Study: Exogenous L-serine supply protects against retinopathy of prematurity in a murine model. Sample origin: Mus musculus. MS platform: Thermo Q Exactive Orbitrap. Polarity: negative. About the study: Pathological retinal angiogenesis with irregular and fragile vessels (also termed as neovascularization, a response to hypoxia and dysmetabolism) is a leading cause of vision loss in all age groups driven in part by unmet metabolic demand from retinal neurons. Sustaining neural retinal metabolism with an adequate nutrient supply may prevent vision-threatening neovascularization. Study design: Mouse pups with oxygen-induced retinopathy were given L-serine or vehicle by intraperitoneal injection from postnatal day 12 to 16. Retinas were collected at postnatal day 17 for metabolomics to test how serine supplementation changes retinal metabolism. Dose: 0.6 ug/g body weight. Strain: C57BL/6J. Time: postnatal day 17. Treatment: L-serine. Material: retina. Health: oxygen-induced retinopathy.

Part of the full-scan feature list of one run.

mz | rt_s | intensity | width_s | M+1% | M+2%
109.0393 | 661 | 1.1e5 | 12 | 5 | -
132.0552 | 661 | 1.1e5 | 11 | 8 | -
131.0348 | 661 | 8.8e4 | 7 | 5 | 11
145.0505 | 661 | 7.4e4 | 12 | 7 | -
121.0505 | 661 | 5.6e4 | 7 | - | -
163.0610 | 661 | 4.7e4 | 12 | - | -
157.0504 | 661 | 4.7e4 | 7 | - | -
120.0553 | 661 | 4.2e4 | 13 | - | -
171.0662 | 661 | 4.2e4 | 7 | - | -
133.0505 | 661 | 4.1e4 | 12 | - | -
130.0396 | 661 | 3.8e4 | 13 | - | -
136.0501 | 661 | 3.7e4 | 7 | - | -
122.0346 | 661 | 3.6e4 | 7 | - | -
90.0085 | 661 | 3.6e4 | 7 | - | -
118.0396 | 661 | 3.6e4 | 11 | - | -
92.0242 | 661 | 3.2e4 | 7 | - | -
105.0444 | 661 | 3.1e4 | 13 | - | -
159.0661 | 661 | 3.1e4 | 6 | - | -
134.0345 | 661 | 3.0e4 | 11 | - | -
81.0445 | 661 | 2.9e4 | 15 | - | -
110.0346 | 661 | 2.7e4 | 15 | - | -
150.0657 | 661 | 2.4e4 | 15 | - | -
147.0660 | 661 | 2.3e4 | 7 | - | -
108.0190 | 661 | 2.2e4 | 9 | - | -
175.0612 | 661 | 2.2e4 | 9 | - | -
123.0549 | 661 | 2.2e4 | 12 | - | -
162.0657 | 661 | 2.2e4 | 7 | - | -
172.0613 | 661 | 2.1e4 | 7 | - | -
149.0455 | 661 | 2.0e4 | 12 | - | -
481.0487 | 661 | 1.9e4 | 11 | - | -
189.0767 | 661 | 1.9e4 | 12 | - | -
161.0076 | 661 | 1.8e4 | 15 | - | -
187.0611 | 661 | 1.7e4 | 8 | - | -
190.0719 | 661 | 1.6e4 | 13 | - | -
198.0770 | 661 | 1.6e4 | 13 | - | -
177.0767 | 661 | 1.5e4 | 12 | - | -
146.0708 | 661 | 1.5e4 | 8 | - | -
95.0238 | 661 | 1.4e4 | 12 | - | -
160.0501 | 661 | 1.4e4 | 8 | - | -
138.0658 | 661 | 1.4e4 | 12 | - | -
173.0818 | 661 | 1.4e4 | 7 | - | -
213.0880 | 661 | 1.3e4 | 9 | - | -
129.0443 | 661 | 1.3e4 | 25 | - | -
173.0455 | 661 | 1.2e4 | 5 | - | -
172.9564 | 662 | 6.0e4 | 14 | - | -
121.0393 | 662 | 4.3e4 | 16 | - | -
186.0770 | 662 | 3.3e4 | 12 | - | -
144.0553 | 662 | 1.8e4 | 15 | - | -
344.1085 | 662 | 1.5e4 | 13 | - | -
562.0344 | 662 | 1.5e4 | 13 | - | -
182.9954 | 664 | 2.8e4 | 17 | - | -
173.0917 | 665 | 5.3e4 | 12 | - | -
401.0047 | 665 | 1.2e4 | 15 | - | -
146.9969 | 666 | 2.0e4 | 12 | - | -
172.9564 | 668 | 8.1e4 | 7 | - | -
154.9458 | 668 | 4.1e4 | 15 | - | -
141.0655 | 668 | 1.7e4 | 11 | - | -
116.9272 | 669 | 1.0e5 | 11 | - | -
188.9611 | 669 | 5.9e4 | 9 | - | -
194.9044 | 669 | 4.6e4 | 8 | - | -
113.0231 | 669 | 3.1e4 | 8 | - | -
291.0474 | 669 | 3.0e4 | 5 | - | -
259.0213 | 669 | 2.9e4 | 8 | - | -
267.0710 | 669 | 1.8e4 | 16 | - | -
296.0070 | 669 | 1.6e4 | 13 | - | -
266.9388 | 669 | 1.6e4 | 7 | - | -
96.9587 | 669 | 1.3e4 | 5 | - | -
217.0815 | 670 | 8.7e4 | 8 | 9 | -
166.0130 | 670 | 1.3e4 | 5 | - | -
395.0624 | 672 | 2.7e4 | 6 | - | -
304.0695 | 672 | 2.4e4 | 6 | - | -
254.0327 | 673 | 5.7e4 | 17 | - | -
300.0477 | 673 | 5.3e4 | 15 | - | -
163.0233 | 673 | 4.7e4 | 9 | - | -
163.9983 | 676 | 4.3e4 | 33 | - | -
210.9998 | 676 | 3.4e4 | 9 | - | -
489.9619 | 676 | 3.2e4 | 9 | - | -
85.7497 | 676 | 3.1e4 | 11 | - | -
250.0200 | 678 | 1.1e5 | 10 | - | -
668.0554 | 678 | 6.0e4 | 16 | - | -
123.9055 | 678 | 5.3e4 | 22 | - | -
123.6228 | 678 | 4.8e4 | 24 | - | -
78.3839 | 678 | 3.6e4 | 21 | - | -
67.3335 | 678 | 3.2e4 | 24 | - | -
100.6807 | 678 | 3.1e4 | 8 | - | -
121.0125 | 678 | 3.0e4 | 15 | - | -
187.2170 | 678 | 2.3e4 | 8 | - | -
79.9431 | 679 | 7.9e4 | 22 | - | -
125.9760 | 679 | 7.1e4 | 24 | - | -
88.4891 | 679 | 4.2e4 | 14 | - | -
828.0353 | 679 | 4.2e4 | 9 | - | -
157.3154 | 679 | 4.1e4 | 24 | - | -
293.0412 | 679 | 3.4e4 | 24 | - | -
120.0189 | 679 | 2.8e4 | 62 | - | -
78.3540 | 679 | 2.2e4 | 8 | - | -
84.7172 | 681 | 7.4e4 | 15 | - | -
415.1013 | 681 | 7.4e4 | 10 | - | -
234.9772 | 681 | 7.2e4 | 9 | - | -
78.3866 | 681 | 6.1e4 | 14 | - | -
115.5795 | 681 | 5.2e4 | 18 | - | -
